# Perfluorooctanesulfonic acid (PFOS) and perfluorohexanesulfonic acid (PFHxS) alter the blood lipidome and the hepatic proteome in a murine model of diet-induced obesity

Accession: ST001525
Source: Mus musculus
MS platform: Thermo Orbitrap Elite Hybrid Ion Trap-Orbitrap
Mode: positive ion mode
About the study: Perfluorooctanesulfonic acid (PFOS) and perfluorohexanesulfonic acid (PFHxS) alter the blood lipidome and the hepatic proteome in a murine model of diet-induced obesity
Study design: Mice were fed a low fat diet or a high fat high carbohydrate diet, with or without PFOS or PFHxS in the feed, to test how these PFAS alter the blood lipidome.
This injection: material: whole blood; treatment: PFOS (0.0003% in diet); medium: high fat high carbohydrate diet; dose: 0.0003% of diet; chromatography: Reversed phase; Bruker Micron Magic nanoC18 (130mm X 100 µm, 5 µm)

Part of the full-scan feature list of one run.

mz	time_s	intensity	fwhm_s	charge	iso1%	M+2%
873.200	2830	1.4e5	17	1	78	63
925.268	2830	1.3e5	17	-	-	-
1185.305	2830	1.3e5	17	1	97	-
725.162	2830	1.0e5	17	1	60	39
685.188	2830	7.7e4	12	-	-	-
595.136	2830	6.9e4	17	1	44	30
1259.324	2830	6.3e4	17	1	114	-
521.117	2830	4.5e4	17	1	24	20
579.104	2830	4.1e4	30	1	49	-
617.117	2830	4.1e4	74	1	42	-
744.191	2830	3.9e4	17	1	34	-
855.204	2830	3.7e4	25	-	-	-
446.120	2834	1.0e6	50	-	-	-
447.117	2834	5.6e5	50	1	17	5
663.453	2872	4.2e5	41	1	38	8
764.572	2872	1.0e5	49	1	50	15
607.390	2872	6.4e4	54	1	36	11
401.341	2876	3.7e4	33	-	-	-
612.182	2884	9.3e5	41	1	27	7
593.157	2884	8.3e5	50	1	45	24
579.124	2884	4.2e5	41	-	-	-
505.089	2884	5.1e4	37	1	33	-
615.139	2888	2.1e5	41	1	46	23
356.070	2909	4.2e6	111	-	-	-
357.068	2909	2.7e6	160	-	-	-
742.195	2909	1.0e6	37	1	72	26
402.982	2942	6.0e4	171	-	-	-
400.985	2945	4.3e5	171	-	-	-
355.070	2962	1.2e7	200	1	35	-
369.122	2962	5.5e4	144	-	-	-
358.067	2966	4.7e5	144	-	-	-
359.063	2966	8.9e4	164	-	-	-
402.964	2966	5.7e4	171	-	-	-
429.089	2979	1.8e7	242	1	43	30
433.082	2979	2.4e5	241	-	-	-
889.232	2983	3.5e6	44	1	90	76
873.200	2983	3.0e5	44	1	78	-
617.118	2983	2.3e5	24	1	39	24
367.992	2983	1.8e5	162	1	18	14
595.137	2983	1.7e5	41	1	41	31
